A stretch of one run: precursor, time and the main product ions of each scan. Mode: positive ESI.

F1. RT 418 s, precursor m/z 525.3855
vs [over 70%]: 525.385
w [up to 10%]: 87.991, 100.047, 104.023, 116.026, 123.015, 151.035, 190.883, 249.129, 250.145, 287.236, 288.240, 322.242, 406.304, 413.260, 522.594, 523.280, 523.599

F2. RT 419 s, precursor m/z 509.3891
vs [over 70%]: 436.298
s [30 to 70%]: 116.026, 437.301
m [10 to 30%]: 87.990, 324.168, 509.387
w [up to 10%]: 117.028, 253.079, 287.238, 325.171, 438.300, 507.376

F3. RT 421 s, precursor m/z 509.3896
vs [over 70%]: 436.298
s [30 to 70%]: 116.026, 324.168, 437.302
m [10 to 30%]: 509.387
w [up to 10%]: 87.990, 117.031, 253.079, 287.237, 325.174, 438.301, 507.375

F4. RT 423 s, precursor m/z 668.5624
vs [over 70%]: 668.564
s [30 to 70%]: 650.549
m [10 to 30%]: 191.052, 651.555
w [up to 10%]: 96.052, 123.017, 131.020, 173.039, 199.096, 237.096, 241.110, 247.115, 342.196, 380.248, 394.339, 398.270, 443.347, 652.559

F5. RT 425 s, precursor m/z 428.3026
vs [over 70%]: 428.303
w [up to 10%]: 123.015, 134.071, 168.035, 170.036, 316.174, 356.206, 357.210, 358.206, 359.212, 367.211, 426.307

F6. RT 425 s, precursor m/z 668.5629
vs [over 70%]: 668.563
s [30 to 70%]: 650.551
m [10 to 30%]: 173.039, 651.554
w [up to 10%]: 123.016, 131.023, 191.050, 197.060, 199.095, 284.798, 311.283, 361.202, 380.251, 398.266, 443.348, 499.412, 594.491, 652.561

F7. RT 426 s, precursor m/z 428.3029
vs [over 70%]: 428.303
w [up to 10%]: 134.072, 135.076, 168.036, 170.032, 316.173, 356.206, 357.210, 358.206, 359.210, 367.211

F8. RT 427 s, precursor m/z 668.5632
vs [over 70%]: 668.563
s [30 to 70%]: 650.550
m [10 to 30%]: 191.052, 651.556
w [up to 10%]: 86.067, 96.050, 131.024, 173.041, 241.110, 255.160, 259.117, 284.801, 342.194, 380.254, 398.261, 594.486, 595.500, 652.556

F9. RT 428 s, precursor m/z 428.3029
vs [over 70%]: 428.302
m [10 to 30%]: 356.205
w [up to 10%]: 123.016, 134.071, 168.036, 169.037, 170.034, 285.117, 295.141, 316.172, 317.178, 357.212, 358.206, 359.208, 367.216

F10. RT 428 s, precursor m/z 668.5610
vs [over 70%]: 668.561
s [30 to 70%]: 650.551
m [10 to 30%]: 651.556
w [up to 10%]: 96.049, 173.038, 191.052, 195.080, 199.094, 211.075, 284.801, 299.225, 342.198, 380.255, 381.267, 398.260, 499.408, 594.488, 652.565

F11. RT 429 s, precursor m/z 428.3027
vs [over 70%]: 428.302
w [up to 10%]: 123.017, 133.063, 134.071, 135.075, 168.036, 169.038, 170.035, 316.172, 318.169, 356.206, 357.208, 358.204, 359.210, 367.215, 389.206

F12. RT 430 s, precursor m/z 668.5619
vs [over 70%]: 668.561
s [30 to 70%]: 650.552, 651.556
m [10 to 30%]: 191.050
w [up to 10%]: 123.015, 131.026, 173.040, 199.094, 241.109, 284.802, 299.227, 338.241, 342.194, 380.251, 398.263, 443.347, 594.486, 652.554

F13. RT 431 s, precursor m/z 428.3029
vs [over 70%]: 428.302
m [10 to 30%]: 134.072
w [up to 10%]: 95.057, 123.014, 135.074, 168.036, 170.034, 237.092, 286.118, 316.175, 318.167, 356.205, 357.212, 358.205, 359.209, 360.214, 367.214, 368.214

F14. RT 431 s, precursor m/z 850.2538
vs [over 70%]: 355.062
s [30 to 70%]: 299.050, 356.062, 371.093
m [10 to 30%]: 223.046, 284.997, 297.070, 300.051, 357.058, 359.021, 360.022, 372.096, 373.087, 429.083, 430.083
w [up to 10%]: 341.006, 445.119, 446.116

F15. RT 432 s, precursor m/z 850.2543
vs [over 70%]: 355.061
s [30 to 70%]: 299.051, 356.061, 359.021, 371.093
m [10 to 30%]: 223.047, 281.039, 284.998, 357.061, 360.021, 372.095, 429.083, 430.084, 445.114
w [up to 10%]: 225.029, 297.071, 373.087, 431.085

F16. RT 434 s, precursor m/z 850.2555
vs [over 70%]: 355.062
s [30 to 70%]: 356.062, 359.020, 371.094
m [10 to 30%]: 223.047, 284.998, 299.051, 300.050, 357.059, 360.021, 372.094, 429.083, 430.083, 445.116
w [up to 10%]: 225.026, 281.039, 297.073, 373.086

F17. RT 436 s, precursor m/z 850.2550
vs [over 70%]: 355.062
s [30 to 70%]: 299.051, 356.062, 359.020
m [10 to 30%]: 223.047, 284.998, 357.061, 360.023, 371.094, 372.096, 429.082, 445.116
w [up to 10%]: 225.026, 281.039, 297.071, 300.050, 373.085, 430.081

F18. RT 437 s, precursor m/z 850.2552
vs [over 70%]: 355.063
s [30 to 70%]: 299.052, 356.063, 359.019
m [10 to 30%]: 223.048, 225.030, 281.039, 284.998, 297.070, 300.051, 357.059, 360.021, 371.092, 372.094, 429.084, 445.118
w [up to 10%]: 224.049, 239.077

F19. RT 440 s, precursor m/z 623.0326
vs [over 70%]: 540.004, 623.031
s [30 to 70%]: 477.986
m [10 to 30%]: 393.964, 413.970, 415.966, 455.982, 475.991, 558.016
w [up to 10%]: 289.932, 291.926, 329.948, 331.945, 351.952, 353.945, 395.961, 457.979, 541.008

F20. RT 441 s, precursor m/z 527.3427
vs [over 70%]: 527.344
w [up to 10%]: 123.017, 181.061, 190.883, 193.046, 209.061, 223.083, 237.097, 251.070, 267.078, 270.230, 293.163, 415.214, 455.246, 456.257, 488.239, 525.280, 525.445

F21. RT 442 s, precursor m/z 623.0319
vs [over 70%]: 540.005, 623.032
s [30 to 70%]: 477.985
m [10 to 30%]: 331.944, 393.964, 413.972, 415.967, 455.982, 475.990, 541.008, 558.015
w [up to 10%]: 125.965, 269.923, 289.932, 333.940, 351.952, 353.948, 457.979

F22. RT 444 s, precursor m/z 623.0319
vs [over 70%]: 540.004, 623.032
s [30 to 70%]: 477.985
m [10 to 30%]: 331.945, 393.964, 413.970, 415.967, 455.983, 475.990, 558.016
w [up to 10%]: 269.925, 289.932, 291.928, 351.951, 373.956, 457.981, 478.985, 541.006

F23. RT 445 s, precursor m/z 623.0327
vs [over 70%]: 540.004, 623.031
s [30 to 70%]: 477.986
m [10 to 30%]: 331.944, 393.965, 455.984, 475.989, 558.016
w [up to 10%]: 269.924, 289.932, 290.916, 333.941, 351.952, 413.971, 415.967, 457.980, 478.984, 541.006

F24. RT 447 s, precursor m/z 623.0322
vs [over 70%]: 540.004, 623.032
s [30 to 70%]: 477.986
m [10 to 30%]: 393.965, 413.971, 415.967, 455.983, 475.990, 558.015
w [up to 10%]: 269.923, 289.931, 290.916, 331.945, 351.952, 353.949, 457.979, 541.007, 559.020

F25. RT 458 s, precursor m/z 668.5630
vs [over 70%]: 668.561
s [30 to 70%]: 650.551
m [10 to 30%]: 173.039, 191.052, 651.553
w [up to 10%]: 86.066, 96.052, 199.093, 241.107, 259.118, 299.227, 342.202, 380.251, 381.252, 398.263, 499.417, 594.492, 652.557

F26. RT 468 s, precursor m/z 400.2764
vs [over 70%]: 400.277
w [up to 10%]: 165.029, 195.082, 255.104, 327.126

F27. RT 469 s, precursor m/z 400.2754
vs [over 70%]: 400.276
w [up to 10%]: 123.014, 181.064, 195.081, 197.063, 206.100, 209.064, 237.093

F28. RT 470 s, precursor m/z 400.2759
vs [over 70%]: 400.275
w [up to 10%]: 123.017, 197.060, 209.062

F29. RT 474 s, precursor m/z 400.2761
vs [over 70%]: 400.276
w [up to 10%]: 123.013, 155.051, 181.062, 197.060, 283.254

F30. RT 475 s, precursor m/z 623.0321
vs [over 70%]: 540.004, 623.032
s [30 to 70%]: 558.015
m [10 to 30%]: 393.965, 415.967, 455.984, 475.991, 477.986, 553.322
w [up to 10%]: 125.967, 269.925, 289.931, 331.946, 351.952, 413.968, 457.979, 541.006, 554.326

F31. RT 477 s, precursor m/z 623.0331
vs [over 70%]: 540.004, 623.032
s [30 to 70%]: 477.985
m [10 to 30%]: 393.965, 455.983, 475.993, 553.320, 558.015
w [up to 10%]: 289.932, 331.944, 351.951, 373.957, 395.958, 413.971, 415.965, 457.979, 541.009, 554.326

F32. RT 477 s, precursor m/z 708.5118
vs [over 70%]: 495.265, 551.327, 607.391, 663.454
s [30 to 70%]: 552.330, 608.393, 664.455
m [10 to 30%]: 439.197, 496.268, 609.397
w [up to 10%]: 237.097, 267.109, 293.124, 440.195, 497.263, 553.331, 665.461, 705.509

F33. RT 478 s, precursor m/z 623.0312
vs [over 70%]: 540.004, 623.031
s [30 to 70%]: 477.986, 558.016
m [10 to 30%]: 331.944, 393.964, 413.972, 415.966, 455.983, 475.990, 541.004
w [up to 10%]: 289.931, 351.953, 395.957, 457.980, 553.321, 554.326, 559.025

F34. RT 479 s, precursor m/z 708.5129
vs [over 70%]: 495.263, 551.328, 607.391
s [30 to 70%]: 552.333, 608.396, 663.455, 664.457
m [10 to 30%]: 439.202, 496.265, 609.401
w [up to 10%]: 123.016, 440.207, 497.279, 553.336, 665.460, 687.487, 705.485, 708.503

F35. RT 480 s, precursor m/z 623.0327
vs [over 70%]: 540.004, 623.033
s [30 to 70%]: 477.987
m [10 to 30%]: 393.963, 415.967, 455.985, 475.990, 558.016
w [up to 10%]: 125.968, 289.929, 291.926, 331.947, 351.952, 395.960, 413.971, 457.982, 541.006, 621.500

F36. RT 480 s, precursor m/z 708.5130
vs [over 70%]: 495.262, 551.327, 607.392
s [30 to 70%]: 552.329, 608.395, 663.453
m [10 to 30%]: 439.202, 496.268, 664.456
w [up to 10%]: 383.133, 440.203, 497.268, 553.333, 609.401, 663.397, 665.457, 687.481, 708.515

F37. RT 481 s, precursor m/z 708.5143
vs [over 70%]: 495.264, 551.330, 607.390
s [30 to 70%]: 552.332, 608.393, 663.456, 664.457
m [10 to 30%]: 439.201, 496.267
w [up to 10%]: 383.135, 440.204, 497.271, 553.336, 609.397, 665.463, 687.474

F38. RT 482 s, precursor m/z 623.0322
vs [over 70%]: 540.003, 623.032
m [10 to 30%]: 393.963, 455.983, 475.989, 477.985, 558.017
w [up to 10%]: 269.924, 289.932, 290.915, 331.943, 351.952, 413.969, 415.966, 457.978, 478.986, 541.008, 621.503

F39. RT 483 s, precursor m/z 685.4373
vs [over 70%]: 685.437
w [up to 10%]: 682.582

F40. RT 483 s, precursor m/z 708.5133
vs [over 70%]: 495.264, 551.327, 607.391
s [30 to 70%]: 552.331, 608.393, 663.455, 664.458
m [10 to 30%]: 439.200, 496.266
w [up to 10%]: 383.135, 440.203, 497.269, 553.338, 609.398, 665.460, 687.479, 688.473

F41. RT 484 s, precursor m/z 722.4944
vs [over 70%]: 685.438
m [10 to 30%]: 551.327, 686.441
w [up to 10%]: 495.263, 496.266, 552.331, 607.392, 608.395, 663.453, 664.457

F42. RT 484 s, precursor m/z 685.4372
vs [over 70%]: 685.437
w [up to 10%]: 682.577

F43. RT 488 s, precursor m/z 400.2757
vs [over 70%]: 400.276
w [up to 10%]: 123.053, 195.085, 281.092, 311.285

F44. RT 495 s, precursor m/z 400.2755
vs [over 70%]: 400.275
w [up to 10%]: 107.058, 123.016, 398.212

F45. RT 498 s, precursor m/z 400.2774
vs [over 70%]: 400.275
w [up to 10%]: 123.017, 209.059, 267.105, 398.289

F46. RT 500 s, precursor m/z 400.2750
vs [over 70%]: 400.276
w [up to 10%]: 123.014, 237.096, 398.256

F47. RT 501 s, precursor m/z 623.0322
vs [over 70%]: 540.004, 623.032
s [30 to 70%]: 477.987
m [10 to 30%]: 331.944, 393.963, 394.338, 413.974, 415.964, 455.983, 475.989, 558.019
w [up to 10%]: 282.211, 289.932, 291.926, 351.950, 395.341, 457.975, 541.006

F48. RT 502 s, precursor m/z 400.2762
vs [over 70%]: 400.275
w [up to 10%]: 123.014, 193.064, 397.208

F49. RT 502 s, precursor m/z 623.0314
vs [over 70%]: 540.003, 623.032
s [30 to 70%]: 477.986, 558.015
m [10 to 30%]: 289.930, 331.944, 393.963, 394.341, 413.970, 415.968, 455.983, 475.992, 541.003
w [up to 10%]: 282.209, 351.951, 373.957, 395.344, 457.974

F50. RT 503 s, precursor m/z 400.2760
vs [over 70%]: 400.276
w [up to 10%]: 123.015, 183.041, 195.080, 197.059, 265.089, 267.105, 365.321

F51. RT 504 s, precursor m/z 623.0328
vs [over 70%]: 540.003, 623.032
s [30 to 70%]: 477.987
m [10 to 30%]: 331.943, 393.964, 394.339, 413.971, 415.965, 455.984, 475.990, 558.015
w [up to 10%]: 282.210, 289.933, 351.953, 373.961, 395.342, 457.982, 541.006

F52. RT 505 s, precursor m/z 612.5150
vs [over 70%]: 219.158
s [30 to 70%]: 394.340
m [10 to 30%]: 220.160, 395.346
w [up to 10%]: 203.124, 255.216, 283.255

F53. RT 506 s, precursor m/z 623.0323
vs [over 70%]: 540.004, 623.031
s [30 to 70%]: 394.341
m [10 to 30%]: 282.209, 331.943, 393.965, 395.343, 413.972, 455.983, 475.990, 477.985, 558.015
w [up to 10%]: 351.950, 415.967, 457.984, 478.982, 541.007, 620.543

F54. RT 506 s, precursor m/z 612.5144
vs [over 70%]: 219.158
s [30 to 70%]: 394.340
m [10 to 30%]: 220.162, 395.345
w [up to 10%]: 203.124, 255.217, 396.345, 609.338

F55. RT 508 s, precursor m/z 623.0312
vs [over 70%]: 540.004, 623.032
s [30 to 70%]: 394.340
m [10 to 30%]: 282.209, 393.965, 395.346, 415.966, 455.984, 475.992, 477.985, 558.016
w [up to 10%]: 309.943, 331.946, 351.953, 396.283, 413.970, 541.008, 620.536

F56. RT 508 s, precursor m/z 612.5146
vs [over 70%]: 219.158
s [30 to 70%]: 394.339
m [10 to 30%]: 220.160, 395.345
w [up to 10%]: 203.126, 237.097, 255.217, 283.251

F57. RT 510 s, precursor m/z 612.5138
vs [over 70%]: 219.158
s [30 to 70%]: 394.339
m [10 to 30%]: 220.161, 395.345
w [up to 10%]: 123.015, 209.061, 283.253, 609.333, 610.338

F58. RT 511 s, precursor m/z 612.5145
vs [over 70%]: 219.158
s [30 to 70%]: 394.341
m [10 to 30%]: 220.161
w [up to 10%]: 137.031, 181.066, 203.124, 251.076, 255.217, 267.107, 283.251, 307.145, 309.155, 325.153, 349.158, 395.341, 540.342, 609.335, 610.329

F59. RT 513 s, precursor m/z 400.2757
vs [over 70%]: 400.278
w [up to 10%]: 123.017, 267.108, 398.184

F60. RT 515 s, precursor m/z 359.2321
vs [over 70%]: 359.233
w [up to 10%]: 90.946, 95.054, 165.033, 357.208

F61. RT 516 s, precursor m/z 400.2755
vs [over 70%]: 400.275
w [up to 10%]: 123.015, 181.064, 193.062, 209.059, 237.094

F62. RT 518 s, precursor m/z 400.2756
vs [over 70%]: 400.276
w [up to 10%]: 181.063, 209.062, 255.107

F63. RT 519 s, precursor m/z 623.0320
vs [over 70%]: 540.003, 623.032
s [30 to 70%]: 477.982
m [10 to 30%]: 393.965, 394.342, 413.970, 415.968, 455.985, 475.991, 558.016
w [up to 10%]: 289.935, 331.943, 351.956, 391.968, 414.955, 457.978, 541.013, 559.020

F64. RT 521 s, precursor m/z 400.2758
vs [over 70%]: 400.276
w [up to 10%]: 123.014, 123.051, 137.028, 179.045

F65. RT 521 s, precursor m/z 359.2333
vs [over 70%]: 359.231
w [up to 10%]: 139.059, 301.159

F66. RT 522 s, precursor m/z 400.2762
vs [over 70%]: 400.275
w [up to 10%]: 123.014, 183.045, 197.060, 311.281

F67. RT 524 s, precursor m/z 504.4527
vs [over 70%]: 504.453
m [10 to 30%]: 336.257
w [up to 10%]: 153.029, 181.061, 209.061, 219.077, 306.211, 308.230, 322.238, 337.265, 376.289, 437.192, 438.193, 448.389, 501.375, 501.409, 502.373, 502.437

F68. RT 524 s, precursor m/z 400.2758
vs [over 70%]: 400.276
w [up to 10%]: 138.042, 197.060, 206.095, 267.110

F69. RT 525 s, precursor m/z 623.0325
vs [over 70%]: 540.004, 623.032
m [10 to 30%]: 331.946, 393.969, 413.968, 455.986, 475.990, 477.987, 541.010, 558.016
w [up to 10%]: 125.966, 351.953, 353.950, 395.959, 415.970, 478.979, 559.021

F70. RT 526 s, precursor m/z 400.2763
vs [over 70%]: 400.277
w [up to 10%]: 123.014, 137.075, 179.081, 181.061, 209.060, 255.106

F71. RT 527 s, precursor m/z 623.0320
vs [over 70%]: 540.004, 623.032
s [30 to 70%]: 477.986
m [10 to 30%]: 393.966, 413.974, 415.966, 455.981, 475.990, 541.008, 558.012
w [up to 10%]: 269.924, 289.933, 331.942, 351.950, 353.950, 373.953, 457.977, 559.015

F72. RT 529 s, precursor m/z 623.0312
vs [over 70%]: 540.005, 623.032
m [10 to 30%]: 331.945, 393.964, 413.970, 455.988, 475.991, 477.985, 558.016
w [up to 10%]: 125.965, 181.063, 269.923, 289.933, 290.913, 333.939, 351.955, 415.963, 541.004

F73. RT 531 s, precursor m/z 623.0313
vs [over 70%]: 540.006, 623.031
s [30 to 70%]: 477.987
m [10 to 30%]: 393.965, 415.964, 455.981, 475.989, 541.008, 558.015
w [up to 10%]: 209.060, 287.938, 289.930, 331.949, 351.955, 373.958, 413.970, 457.976, 496.002

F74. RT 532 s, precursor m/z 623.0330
vs [over 70%]: 540.005, 623.032
s [30 to 70%]: 477.987
m [10 to 30%]: 331.943, 351.949, 393.964, 413.971, 455.984, 475.993, 558.016
w [up to 10%]: 245.921, 269.922, 289.933, 290.915, 391.967, 415.967, 457.983, 541.018

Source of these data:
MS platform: impact HD
Run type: pooled QC
Project: Moorena bouillonii extracts
Keywords: Cyanobacterium, Moorena bouillonii
Accession: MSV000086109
